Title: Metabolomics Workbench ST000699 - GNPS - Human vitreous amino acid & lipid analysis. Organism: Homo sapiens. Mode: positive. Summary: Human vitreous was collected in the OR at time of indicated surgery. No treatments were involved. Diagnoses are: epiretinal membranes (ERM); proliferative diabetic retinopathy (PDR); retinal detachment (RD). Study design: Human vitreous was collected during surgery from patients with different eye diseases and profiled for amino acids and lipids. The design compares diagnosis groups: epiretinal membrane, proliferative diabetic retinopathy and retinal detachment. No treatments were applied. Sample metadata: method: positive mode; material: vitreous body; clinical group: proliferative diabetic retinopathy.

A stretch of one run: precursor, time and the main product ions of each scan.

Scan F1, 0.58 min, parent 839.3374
425.138/25  437.193/1  453.169/100  839.339/11

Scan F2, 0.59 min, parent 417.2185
91.056/2  92.060/2  107.088/1  117.068/3  118.078/2  119.086/85  120.089/59  121.093/15  133.068/2  134.069/2  135.080/3  136.084/3  137.087/1  279.108/1  283.151/1  296.116/2  297.127/2  399.204/2  417.216/100

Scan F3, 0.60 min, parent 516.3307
57.073/3  60.084/2  102.128/86  119.084/1  127.113/5  155.144/2  327.252/33  355.249/2  355.284/63  383.301/1  417.211/1  514.698/1  516.329/100

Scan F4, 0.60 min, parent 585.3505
119.084/12  120.091/4  135.085/1  170.133/9  170.151/4  171.096/3  171.149/48  198.129/9  199.135/9  199.182/14  297.118/2  299.137/100  299.167/11  415.210/13  416.226/9  437.194/16

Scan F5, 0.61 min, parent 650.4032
119.086/17  135.081/4  147.064/2  203.142/1  219.173/62  234.154/1  235.187/2  236.134/1  236.160/1  236.190/1  267.124/2  281.136/8  295.114/2  387.180/10  415.211/89  424.722/3  432.235/37  434.244/4  437.186/1  437.208/6  650.404/100

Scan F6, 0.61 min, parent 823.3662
409.163/19  437.193/100  823.367/21

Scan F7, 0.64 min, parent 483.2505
69.047/36  107.086/2  119.085/15  129.054/1  135.083/4  136.079/1  147.066/2  151.071/1  188.066/1  378.965/1  415.210/40  423.220/2  481.694/2  483.247/100

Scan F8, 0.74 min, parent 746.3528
119.086/12  135.081/3  149.061/2  281.139/5  295.116/3  315.124/3  332.148/2  332.248/1  397.203/2  415.212/100  416.201/1  417.220/1  432.237/49  433.230/2  437.192/1  438.189/1  746.344/4

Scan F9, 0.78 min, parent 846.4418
119.086/10  135.081/3  281.139/7  295.118/2  397.200/2  415.212/100  432.239/30  846.443/10

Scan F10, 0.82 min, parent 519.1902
119.084/2  120.087/1  303.120/2  398.977/1  415.212/3  416.211/6  437.192/100  459.176/21  502.288/2

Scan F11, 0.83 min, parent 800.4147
119.086/9  135.080/2  281.138/5  295.116/2  313.120/11  369.182/58  386.208/27  397.200/2  415.211/100  432.238/25  800.411/17

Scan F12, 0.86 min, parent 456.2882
59.063/13  60.068/2  88.076/2  88.113/84  89.062/1  98.982/1  98.988/2  119.084/1  120.089/1  156.138/3  212.948/4  230.249/3  295.184/1  324.915/2  326.915/2  327.206/3  414.952/1  438.879/18  439.224/2  439.319/4  454.711/1  456.284/100

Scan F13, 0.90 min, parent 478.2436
165.031/6  241.065/3  297.122/4  303.126/1  353.187/13  405.126/2  405.160/5  419.182/1  419.204/2  436.900/2  437.197/17  454.910/2  461.173/2  461.222/100

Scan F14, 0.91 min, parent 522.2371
260.992/6  337.025/11  393.087/43  449.150/100  466.180/2  505.216/7  522.238/11

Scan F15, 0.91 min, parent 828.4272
119.087/15  135.081/1  157.103/2  159.129/2  207.102/2  217.126/3  247.133/2  263.129/14  279.121/1  397.203/100  399.198/2  414.227/90  414.274/2  415.213/36  416.206/1  422.225/1  432.243/16  437.190/3  438.194/4  444.250/2  811.397/1  828.437/18

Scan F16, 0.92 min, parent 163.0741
51.025/8  77.039/54  105.036/95  163.077/100

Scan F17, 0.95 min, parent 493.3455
59.063/12  59.075/2  88.112/5  299.214/3  307.101/3  308.108/2  327.256/8  331.128/6  349.098/4  349.231/5  351.120/3  363.177/4  364.181/4  387.204/3  395.101/5  420.238/3  433.155/4  451.151/4  451.168/8  476.295/9  476.322/4  493.348/100

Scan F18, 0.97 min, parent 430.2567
59.066/6  88.113/100  115.078/7  119.082/3  119.088/3  133.065/29  134.101/5  135.084/4  151.080/3  233.110/8  251.122/8  263.128/1  279.124/51  395.186/9  399.208/4  413.195/51  430.259/58

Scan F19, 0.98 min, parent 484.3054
69.046/1  88.079/1  88.090/1  88.112/54  100.111/4  119.089/2  133.065/2  133.082/4  185.149/1  283.177/3  327.201/13  424.181/3  425.129/1  449.364/3  484.304/100

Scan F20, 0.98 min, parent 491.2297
59.062/19  59.077/3  446.968/2  491.235/100

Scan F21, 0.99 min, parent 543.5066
129.102/1  156.140/2  254.249/2  272.258/100  327.193/3  328.210/1  337.023/1  379.192/1  413.062/2  414.052/2  437.191/16  456.290/9  470.117/12  473.141/2  483.182/7  487.101/3  507.199/5  526.189/23  526.292/1  526.397/1  543.508/42

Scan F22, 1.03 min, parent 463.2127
59.062/24  227.024/2  257.029/2  272.260/5  298.954/4  298.973/2  314.871/3  316.985/5  342.968/2  342.992/2  358.942/5  380.955/9  380.968/3  400.862/3  403.216/4  405.164/2  422.175/5  422.185/5  428.242/2  433.198/2  446.126/9  463.212/100

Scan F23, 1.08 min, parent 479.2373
216.953/1  268.895/2  298.938/2  312.938/3  330.945/2  337.200/1  358.953/2  376.933/1  392.992/1  399.318/2  407.340/1  419.016/1  419.104/1  419.186/24  420.187/1  420.204/1  420.230/1  435.155/2  435.257/2  436.948/1  438.202/1  479.240/100

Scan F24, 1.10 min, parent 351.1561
59.063/4  133.067/5  165.067/4  173.131/7  175.170/11  193.061/47  221.098/25  231.173/8  233.064/15  244.925/9  259.088/18  277.086/100  290.921/5  291.062/9  291.159/5  319.219/77  351.153/5

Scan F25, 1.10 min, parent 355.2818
57.070/2  57.078/3  59.063/4  88.120/8  89.115/1  119.084/3  127.108/2  149.025/12  155.139/9  155.152/1  181.092/1  199.072/12  205.090/10  255.129/12  279.163/18  296.257/3  312.956/3  337.211/5  338.238/5  355.285/100

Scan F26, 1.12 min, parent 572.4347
85.104/1  89.059/3  95.085/1  102.128/1  133.086/5  155.142/4  177.112/3  212.234/2  221.139/1  229.216/2  273.249/1  309.188/1  327.251/1  355.286/11  383.317/32  411.345/15  415.255/9  449.139/1  460.223/1  462.211/1  555.413/17  572.436/100

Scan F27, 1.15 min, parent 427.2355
59.063/26  88.116/6  119.081/2  212.935/3  262.981/27  344.991/12  345.018/4  427.235/100

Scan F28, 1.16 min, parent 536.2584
105.071/26  133.067/28  256.972/2  260.993/5  279.117/27  281.045/30  337.014/23  337.036/18  393.088/54  399.181/12  415.033/3  415.953/9  449.148/100  495.173/10  503.108/17  519.226/93  519.247/40  536.261/39

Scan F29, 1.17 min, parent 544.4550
57.073/2  71.088/2  127.111/4  155.141/5  327.254/10  355.284/100  383.314/78  457.296/1  457.305/1  527.413/2  544.456/75

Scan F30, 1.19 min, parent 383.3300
59.065/4  81.071/2  119.084/2  130.934/6  133.066/12  135.118/2  145.098/2  157.118/2  172.937/2  187.115/4  201.091/3  231.097/8  249.109/8  262.987/2  271.162/4  296.967/7  301.140/48  322.997/5  325.283/4  338.983/3  349.272/3  383.329/100

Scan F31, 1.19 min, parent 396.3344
71.085/1  88.113/1  89.060/10  89.075/3  97.100/3  133.084/19  166.126/5  177.109/2  184.206/1  229.212/9  239.150/40  337.205/1  338.309/21  379.194/2  379.306/100  396.337/71

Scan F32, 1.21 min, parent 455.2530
59.063/100  119.086/5  304.161/6  455.253/99

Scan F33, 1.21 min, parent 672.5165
258.276/4  274.272/100  369.171/1  397.220/3  543.196/16  599.251/19  655.320/81

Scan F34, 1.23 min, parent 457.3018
59.063/31  88.114/1  135.081/1  156.134/1  157.136/1  157.147/1  159.114/1  161.129/1  161.138/1  199.069/1  296.980/1  299.157/4  308.947/1  337.209/4  337.230/1  374.931/1  398.202/1  399.251/11  413.271/1  457.302/100

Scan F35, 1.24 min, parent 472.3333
73.075/1  74.096/3  74.107/2  119.085/41  129.048/1  133.062/9  135.101/2  187.104/6  263.131/12  303.154/2  303.172/1  323.946/5  397.207/4  399.242/10  399.252/5  455.245/100  455.269/6  455.286/4

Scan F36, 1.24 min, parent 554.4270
89.062/2  119.083/3  133.087/7  177.111/3  211.202/6  361.099/13  371.095/6  371.233/8  495.162/46  495.183/4  495.195/10  513.166/17  513.195/7  519.410/2  537.389/13  537.413/9  537.429/9  554.429/100

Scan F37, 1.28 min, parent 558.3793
59.063/5  81.066/1  88.113/25  135.080/1  169.117/2  236.101/2  327.253/2  337.106/3  338.113/8  355.281/5  355.291/2  357.054/1  377.913/3  383.304/5  397.286/2  397.295/4  496.170/2  498.131/2  498.162/4  498.219/14  499.222/3  558.377/100

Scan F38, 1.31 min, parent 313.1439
91.056/60  98.975/8  149.024/100  205.085/13  271.935/26  296.216/5  313.141/24

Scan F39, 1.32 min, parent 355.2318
57.072/11  59.063/100  71.088/6  81.069/4  85.102/2  88.110/2  95.087/4  109.106/3  127.110/9  155.140/7  158.112/2  170.927/3  192.891/2  199.073/4  235.153/4  255.129/5  256.964/2  299.142/6  314.197/5  337.103/3  337.268/4  355.233/49

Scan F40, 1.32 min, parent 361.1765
98.974/9  105.035/7  144.080/3  163.077/17  164.080/22  180.982/4  215.971/4  232.967/3  240.986/59  256.995/5  258.996/44  275.012/6  277.008/7  278.015/4  300.986/4  301.042/5  301.064/9  319.042/3  320.170/13  343.165/6  344.156/8  361.176/100

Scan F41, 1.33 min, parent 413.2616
59.063/44  59.068/25  119.088/100  135.079/38  149.099/40  180.980/59  202.930/16  202.986/47  238.986/17  262.929/59  262.972/54  301.148/95  308.958/58

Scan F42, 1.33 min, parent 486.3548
59.064/4  87.044/1  88.113/86  89.033/5  89.118/5  91.057/5  102.129/3  105.072/5  133.061/6  155.099/3  173.127/14  299.163/4  325.231/12  327.249/5  385.232/10  469.263/34  469.304/6  486.350/100

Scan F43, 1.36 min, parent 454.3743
89.058/6  89.071/2  101.059/2  133.067/5  133.086/22  149.024/2  159.108/2  177.106/2  177.115/4  239.157/3  282.271/2  283.177/54  287.160/2  290.005/3  318.925/2  413.261/3  413.284/1  437.317/1  437.349/26  437.376/4  454.375/100

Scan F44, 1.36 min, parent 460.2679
99.046/4  133.065/80  135.080/8  141.090/7  177.126/6  187.110/3  231.101/18  233.116/20  249.111/100  271.187/4  275.167/5  291.158/16  299.219/3  309.169/19  309.192/3  331.128/3  383.185/6  387.194/8  419.182/9  425.235/13  443.257/3  460.266/8

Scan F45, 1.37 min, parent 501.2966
59.063/18  102.129/2  119.090/4  230.893/3  298.947/2  354.917/2  414.926/3  416.222/5  419.192/15  422.203/1  440.964/9  483.359/5  484.276/1  501.295/100

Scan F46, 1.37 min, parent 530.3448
59.063/6  59.073/1  71.088/1  88.114/29  95.087/1  100.112/1  119.085/4  135.082/1  327.252/7  341.229/5  355.284/17  369.263/4  369.275/2  369.307/3  404.261/1  415.222/4  513.270/9  530.343/100

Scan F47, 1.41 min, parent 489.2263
57.072/4  59.063/44  105.072/5  119.086/19  120.088/9  127.110/5  135.080/4  299.208/4  299.258/2  300.233/9  327.248/30  328.223/8  328.238/4  328.256/28  328.278/3  416.217/15  431.183/9  472.251/2  472.284/25  489.225/100

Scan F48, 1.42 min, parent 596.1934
117.008/5  359.076/2  359.095/3  415.138/5  493.094/13  523.100/46  549.154/3  579.167/100  596.196/34

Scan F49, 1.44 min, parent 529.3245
59.063/22  133.144/1  176.964/2  240.994/2  329.009/2  352.883/1  384.150/3  409.094/1  409.174/16  425.154/1  425.180/10  425.218/1  426.134/2  427.030/1  427.186/6  428.148/5  443.188/9  467.144/3  469.154/11  469.239/2  529.324/100

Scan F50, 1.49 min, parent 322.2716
69.076/1  89.057/1  93.067/1  97.992/1  104.998/4  114.923/1  126.052/2  126.071/2  128.063/1  151.095/10  213.161/1  261.982/1  262.981/26  287.183/2  287.234/4  305.257/11  305.272/6  322.270/100

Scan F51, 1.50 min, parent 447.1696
83.049/3  159.075/3  177.013/4  223.055/3  259.011/8  267.162/56  268.162/4  279.112/6  285.173/23  286.172/6  303.187/9  326.157/3  327.184/31  327.225/6  335.050/2  335.174/4  345.198/17  387.200/3  387.219/3  387.242/3  391.106/3  447.169/100

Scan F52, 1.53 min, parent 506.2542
105.070/23  119.049/5  121.064/2  157.100/2  183.084/2  185.114/1  225.129/4  249.111/20  293.094/1  369.156/11  369.172/6  383.152/4  383.179/6  487.669/3  489.226/100  506.252/18

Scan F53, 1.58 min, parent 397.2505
59.062/48  59.071/9  119.085/24  124.081/3  133.064/10  135.083/7  169.103/16  171.118/16  175.106/4  207.103/13  211.150/13  230.167/29  256.964/97  397.247/100

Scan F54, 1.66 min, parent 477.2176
55.057/2  117.015/5  135.021/6  147.018/13  165.031/28  183.042/28  214.963/3  229.001/65  330.935/3  372.943/7  379.109/18  414.931/2  417.154/5  432.953/2  435.169/100  460.289/5  477.211/39

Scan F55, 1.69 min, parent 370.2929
88.114/9  119.088/8  121.069/14  133.062/37  133.095/28  142.078/30  157.100/57  158.921/8  161.094/12  163.163/4  165.099/6  170.109/8  185.128/13  203.110/5  203.144/100  219.104/5  227.127/62  288.198/5  335.288/4  353.213/9  353.263/12  370.295/60

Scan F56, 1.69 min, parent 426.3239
87.044/2  89.060/28  91.066/6  133.086/76  135.090/12  151.096/10  155.095/8  177.115/33  199.123/6  239.147/28  239.170/7  240.150/73  241.156/85  243.149/10  309.193/4  318.198/76  326.711/58  409.345/97  415.236/9  415.259/21  426.324/100

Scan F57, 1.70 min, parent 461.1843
98.980/3  147.110/2  175.048/1  215.143/6  223.051/11  244.991/6  271.208/2  279.117/1  281.179/8  299.224/10  321.017/4  321.024/13  328.257/1  335.178/8  341.194/3  377.097/18  378.945/6  401.151/19  405.126/13  433.154/58  461.187/100

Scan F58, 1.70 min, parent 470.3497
89.060/27  90.065/5  133.086/29  134.091/11  135.095/6  155.099/3  177.112/16  178.116/7  179.115/6  221.143/6  241.154/4  265.165/8  267.171/3  283.172/31  283.291/4  284.178/70  284.266/4  285.180/100  362.223/27  370.741/23  453.371/46  470.351/44

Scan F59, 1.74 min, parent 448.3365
80.055/1  89.062/17  95.025/4  133.087/19  155.100/2  177.111/29  199.129/22  225.045/6  243.146/4  340.209/82  348.723/38  431.193/13  431.217/55  442.667/3  448.343/100

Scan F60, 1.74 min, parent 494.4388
88.114/23  117.009/5  165.038/10  183.041/19  229.004/51  271.053/8  328.255/6  365.171/4  379.110/13  435.169/84  477.215/100  494.442/33

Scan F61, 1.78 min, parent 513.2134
89.058/1  177.113/5  184.076/11  185.075/1  186.077/7  187.017/2  250.984/13  327.203/8  328.205/9  328.227/1  393.178/3  457.152/100  496.387/6  513.209/48

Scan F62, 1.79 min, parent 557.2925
119.085/14  128.957/4  256.966/4  338.967/2  371.223/4  372.227/8  421.207/11  496.951/17  497.997/7  499.210/20  557.285/100

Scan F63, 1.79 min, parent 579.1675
117.012/20  279.115/11  409.918/10  433.153/3  549.165/68  561.245/12  579.167/100
